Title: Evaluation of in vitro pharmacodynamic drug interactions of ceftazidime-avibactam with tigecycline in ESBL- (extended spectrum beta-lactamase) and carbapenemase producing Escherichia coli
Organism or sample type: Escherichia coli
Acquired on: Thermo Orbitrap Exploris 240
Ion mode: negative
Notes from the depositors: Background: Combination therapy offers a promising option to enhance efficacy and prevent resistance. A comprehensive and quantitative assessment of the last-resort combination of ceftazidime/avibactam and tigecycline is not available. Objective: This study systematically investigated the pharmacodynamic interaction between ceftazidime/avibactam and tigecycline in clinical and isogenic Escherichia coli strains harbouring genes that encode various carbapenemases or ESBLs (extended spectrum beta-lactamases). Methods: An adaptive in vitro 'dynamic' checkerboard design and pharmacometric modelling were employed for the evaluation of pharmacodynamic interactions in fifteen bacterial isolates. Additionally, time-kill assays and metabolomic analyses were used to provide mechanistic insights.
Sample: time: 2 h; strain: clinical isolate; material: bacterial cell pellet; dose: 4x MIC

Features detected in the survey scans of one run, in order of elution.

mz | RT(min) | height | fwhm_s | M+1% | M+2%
214.0736 | 0.14 | 1.7e5 | 5 | - | -
156.0569 | 0.14 | 1.6e5 | 9 | - | -
224.0944 | 0.14 | 1.5e5 | 4 | - | -
228.0893 | 0.14 | 1.4e5 | 4 | - | -
230.1048 | 0.14 | 1.2e5 | 4 | - | -
243.1001 | 0.14 | 1.2e5 | 5 | - | -
203.0940 | 0.14 | 1.1e5 | 11 | - | -
176.0831 | 0.14 | 1.0e5 | 5 | - | -
249.0896 | 0.14 | 9.0e4 | 3 | - | -
241.0845 | 0.14 | 8.9e4 | 8 | - | -
223.0739 | 0.16 | 9.7e4 | 4 | - | -
252.1005 | 0.17 | 1.6e5 | 5 | - | -
227.1052 | 0.17 | 1.5e5 | 4 | - | -
121.0296 | 0.17 | 9.7e4 | 6 | - | -
65.0146 | 0.18 | 2.2e6 | 3 | - | -
145.0521 | 0.20 | 8.1e5 | 4 | - | -
61.0183 | 0.21 | 1.9e6 | 4 | - | -
66.0098 | 0.24 | 3.2e5 | 7 | - | -
90.0099 | 0.24 | 2.8e5 | 5 | - | -
107.0381 | 0.29 | 1.4e5 | 3 | - | -
121.0296 | 0.29 | 9.1e4 | 12 | - | -
61.0182 | 0.30 | 2.1e6 | 4 | - | -
61.0181 | 0.33 | 1.9e6 | 4 | - | -
194.8558 | 0.34 | 3.6e5 | 29 | - | -
154.9426 | 0.39 | 1.0e5 | 7 | - | -
194.9487 | 0.40 | 9.2e4 | 5 | - | -
68.0143 | 0.41 | 4.4e5 | 6 | - | -
91.0302 | 0.47 | 1.2e6 | 9 | - | -
107.0364 | 0.47 | 1.1e6 | 9 | - | -
145.0521 | 0.47 | 1.0e6 | 5 | 7 | -
124.0518 | 0.47 | 8.8e5 | 9 | 5 | -
132.0569 | 0.47 | 8.6e5 | 7 | - | -
120.0569 | 0.47 | 6.0e5 | 8 | 6 | -
130.0412 | 0.47 | 5.9e5 | 6 | 11 | 6
133.0521 | 0.47 | 5.2e5 | 6 | - | -
118.0412 | 0.47 | 5.2e5 | 8 | 7 | -
131.0365 | 0.47 | 4.7e5 | 6 | 8 | -
123.0565 | 0.47 | 3.4e5 | 8 | - | -
138.0674 | 0.47 | 2.7e5 | 8 | - | -
96.0568 | 0.47 | 2.2e5 | 9 | - | -
146.0725 | 0.47 | 2.1e5 | 7 | - | -
116.0256 | 0.47 | 2.0e5 | 6 | - | -
104.0256 | 0.47 | 1.8e5 | 6 | - | -
117.0208 | 0.47 | 8.9e4 | 7 | - | -
142.0412 | 0.48 | 1.0e5 | 6 | - | -
194.9060 | 0.49 | 1.8e6 | 3 | - | -
134.0600 | 0.50 | 1.0e5 | 7 | - | -
106.0559 | 0.50 | 8.8e4 | 8 | - | -
90.0098 | 0.52 | 4.2e5 | 2 | - | -
66.0098 | 0.52 | 3.6e5 | 2 | - | -
61.0181 | 0.55 | 2.1e6 | 6 | - | -
136.8634 | 0.56 | 2.3e5 | 11 | - | -
65.0146 | 0.59 | 2.1e6 | 6 | - | -
83.0251 | 0.62 | 2.1e6 | 4 | - | -
171.0678 | 0.65 | 8.5e5 | 7 | - | -
159.0678 | 0.65 | 6.6e5 | 9 | - | -
172.0630 | 0.65 | 4.1e5 | 4 | 9 | -
198.0787 | 0.65 | 3.7e5 | 7 | - | -
213.0896 | 0.65 | 3.2e5 | 4 | - | -
225.0896 | 0.65 | 2.9e5 | 7 | 12 | -
175.0627 | 0.65 | 2.6e5 | 7 | - | -
183.0678 | 0.65 | 2.4e5 | 7 | - | -
185.0835 | 0.65 | 2.4e5 | 7 | - | -
210.0787 | 0.65 | 2.3e5 | 7 | - | -
212.0943 | 0.65 | 2.2e5 | 7 | - | -
196.0630 | 0.65 | 1.8e5 | 7 | - | -
216.0892 | 0.65 | 1.7e5 | 7 | - | -
211.0739 | 0.65 | 1.5e5 | 6 | - | -
156.0569 | 0.65 | 1.5e5 | 7 | - | -
165.0784 | 0.65 | 1.2e5 | 7 | - | -
252.1005 | 0.65 | 1.2e5 | 4 | - | -
243.1001 | 0.65 | 9.9e4 | 6 | - | -
170.0474 | 0.65 | 8.7e4 | 3 | - | -
186.0787 | 0.66 | 6.5e5 | 7 | 10 | -
200.0944 | 0.66 | 2.7e5 | 7 | - | -
275.0114 | 0.66 | 2.5e5 | 11 | - | -
188.0944 | 0.66 | 1.7e5 | 7 | - | -
251.1052 | 0.66 | 1.1e5 | 5 | - | -
119.0616 | 0.66 | 8.9e4 | 4 | - | -
136.8633 | 0.67 | 4.1e5 | 13 | - | -
598.5164 | 0.67 | 2.2e5 | 5 | - | -
277.0095 | 0.67 | 1.1e5 | 4 | - | -
626.5472 | 0.67 | 9.5e4 | 4 | - | -
61.0181 | 0.68 | 2.0e6 | 19 | - | -
697.5562 | 0.68 | 1.6e6 | 4 | 55 | 15
581.5264 | 0.68 | 1.0e6 | 4 | 46 | 14
567.5107 | 0.68 | 8.9e5 | 4 | 42 | 20
683.5405 | 0.68 | 8.4e5 | 3 | 49 | -
609.5577 | 0.68 | 7.1e5 | 4 | 39 | 25
651.6045 | 0.68 | 7.0e5 | 4 | 42 | -
625.5048 | 0.68 | 4.9e5 | 4 | 43 | -
489.2780 | 0.68 | 4.3e5 | 5 | 30 | -
705.5974 | 0.68 | 3.6e5 | 3 | 56 | -
726.5588 | 0.68 | 3.1e5 | 4 | - | -
569.4726 | 0.68 | 2.9e5 | 4 | 32 | -
66.1720 | 0.68 | 2.7e5 | 2 | - | -
651.5202 | 0.68 | 2.7e5 | 4 | 44 | -
519.5146 | 0.68 | 1.9e5 | 3 | - | -
553.4954 | 0.68 | 1.8e5 | 2 | - | -
713.5516 | 0.68 | 1.5e5 | 3 | - | -
679.5508 | 0.68 | 1.4e5 | 2 | - | -
680.5398 | 0.68 | 1.3e5 | 3 | - | -
165.0410 | 0.69 | 1.4e6 | 6 | - | -
493.4993 | 0.69 | 1.4e6 | 5 | 36 | -
727.5664 | 0.69 | 1.3e6 | 4 | 52 | 15
313.0788 | 0.69 | 1.1e6 | 7 | - | -
491.4836 | 0.69 | 9.5e5 | 5 | 35 | -
535.5461 | 0.69 | 9.1e5 | 6 | 47 | -
507.5148 | 0.69 | 6.7e5 | 4 | 35 | -
577.5932 | 0.69 | 6.1e5 | 4 | 42 | -
701.5297 | 0.69 | 5.9e5 | 4 | 45 | 22
366.3383 | 0.69 | 5.2e5 | 4 | 19 | -
549.5616 | 0.69 | 4.9e5 | 4 | 47 | -
533.5303 | 0.69 | 4.4e5 | 5 | 46 | 37
575.5771 | 0.69 | 3.8e5 | 4 | 35 | -
619.6398 | 0.69 | 3.5e5 | 4 | 53 | -
204.9349 | 0.69 | 3.3e5 | 9 | - | -
393.3746 | 0.69 | 3.3e5 | 5 | - | -
435.4212 | 0.69 | 2.7e5 | 5 | - | -
297.0472 | 0.69 | 2.6e5 | 6 | - | -
471.4422 | 0.69 | 2.5e5 | 4 | - | -
351.2333 | 0.69 | 2.4e5 | 4 | - | -
653.5352 | 0.69 | 2.4e5 | 4 | 51 | -
421.4058 | 0.69 | 2.3e5 | 4 | - | -
485.4214 | 0.69 | 2.2e5 | 4 | - | -
539.4796 | 0.69 | 2.2e5 | 4 | - | -
667.5461 | 0.69 | 1.8e5 | 3 | - | -
527.4685 | 0.69 | 1.6e5 | 3 | - | -
479.4835 | 0.69 | 1.6e5 | 4 | - | -
134.0599 | 0.69 | 1.6e5 | 5 | - | -
91.0222 | 0.69 | 1.6e5 | 4 | - | -
609.5214 | 0.69 | 1.6e5 | 3 | - | -
166.0406 | 0.69 | 1.5e5 | 4 | - | -
425.3067 | 0.69 | 1.5e5 | 4 | - | -
436.4245 | 0.69 | 1.4e5 | 4 | - | -
313.2863 | 0.69 | 1.4e5 | 2 | - | -
315.0757 | 0.69 | 1.4e5 | 5 | - | -
441.3953 | 0.69 | 1.4e5 | 3 | - | -
555.5359 | 0.69 | 1.3e5 | 3 | - | -
93.0095 | 0.69 | 1.3e5 | 7 | - | -
513.4529 | 0.69 | 1.2e5 | 2 | - | -
227.9842 | 0.69 | 1.1e5 | 7 | - | -
578.5268 | 0.69 | 9.9e4 | 2 | - | -
471.4061 | 0.69 | 9.7e4 | 3 | - | -
451.4524 | 0.70 | 1.9e6 | 5 | 30 | -
423.4213 | 0.70 | 1.1e6 | 6 | 39 | -
449.4368 | 0.70 | 1.0e6 | 5 | 35 | -
465.4680 | 0.70 | 9.5e5 | 5 | 30 | -
396.2186 | 0.70 | 6.9e5 | 5 | - | -
310.2755 | 0.70 | 4.6e5 | 4 | - | -
428.3749 | 0.70 | 3.5e5 | 4 | - | -
395.3900 | 0.70 | 3.2e5 | 7 | - | -
163.9084 | 0.70 | 2.9e5 | 3 | - | -
443.2479 | 0.70 | 2.8e5 | 4 | - | -
591.6086 | 0.70 | 2.5e5 | 4 | 45 | -
443.3749 | 0.70 | 2.4e5 | 4 | - | -
442.3906 | 0.70 | 2.1e5 | 2 | - | -
443.4110 | 0.70 | 1.9e5 | 4 | - | -
507.4784 | 0.70 | 1.8e5 | 4 | - | -
396.3491 | 0.70 | 1.8e5 | 3 | - | -
190.0736 | 0.70 | 1.8e5 | 6 | - | -
617.6240 | 0.70 | 1.7e5 | 4 | - | -
227.1053 | 0.70 | 1.7e5 | 6 | - | -
513.4892 | 0.70 | 1.6e5 | 3 | - | -
169.0522 | 0.70 | 1.5e5 | 7 | - | -
477.4680 | 0.70 | 1.5e5 | 4 | - | -
214.0736 | 0.70 | 1.4e5 | 7 | - | -
203.0940 | 0.70 | 1.3e5 | 6 | - | -
201.0784 | 0.70 | 1.2e5 | 6 | - | -
224.0944 | 0.70 | 1.2e5 | 7 | - | -
223.0739 | 0.70 | 1.1e5 | 7 | - | -
487.4370 | 0.70 | 9.9e4 | 2 | - | -
178.0624 | 0.70 | 9.9e4 | 6 | - | -
174.0674 | 0.70 | 9.2e4 | 6 | - | -
407.3900 | 0.71 | 2.2e6 | 6 | 37 | -
250.1450 | 0.71 | 1.7e6 | 4 | 15 | -
242.1763 | 0.71 | 1.1e6 | 6 | 15 | -
419.2305 | 0.71 | 1.0e6 | 6 | - | -
351.3272 | 0.71 | 6.2e5 | 6 | - | -
406.2353 | 0.71 | 4.4e5 | 7 | - | -
372.3125 | 0.71 | 3.6e5 | 6 | - | -
233.1913 | 0.71 | 2.8e5 | 4 | - | -
437.4370 | 0.71 | 2.7e5 | 4 | - | -
401.3280 | 0.71 | 2.6e5 | 5 | - | -
381.2477 | 0.71 | 2.6e5 | 6 | - | -
386.3283 | 0.71 | 2.5e5 | 3 | - | -
455.3169 | 0.71 | 2.4e5 | 3 | - | -
633.6557 | 0.71 | 2.3e5 | 4 | - | -
437.4005 | 0.71 | 2.0e5 | 4 | - | -
401.3642 | 0.71 | 2.0e5 | 3 | - | -
359.3173 | 0.71 | 1.8e5 | 2 | - | -
357.3015 | 0.71 | 1.8e5 | 4 | - | -
549.5254 | 0.71 | 1.7e5 | 4 | - | -
463.4526 | 0.71 | 1.6e5 | 4 | - | -
387.3487 | 0.71 | 1.5e5 | 2 | - | -
154.9426 | 0.71 | 1.1e5 | 4 | - | -
415.3434 | 0.71 | 1.0e5 | 2 | - | -
233.1549 | 0.72 | 2.0e6 | 5 | 15 | -
381.3744 | 0.72 | 1.9e6 | 5 | 32 | -
420.2509 | 0.72 | 1.9e6 | 5 | 22 | -
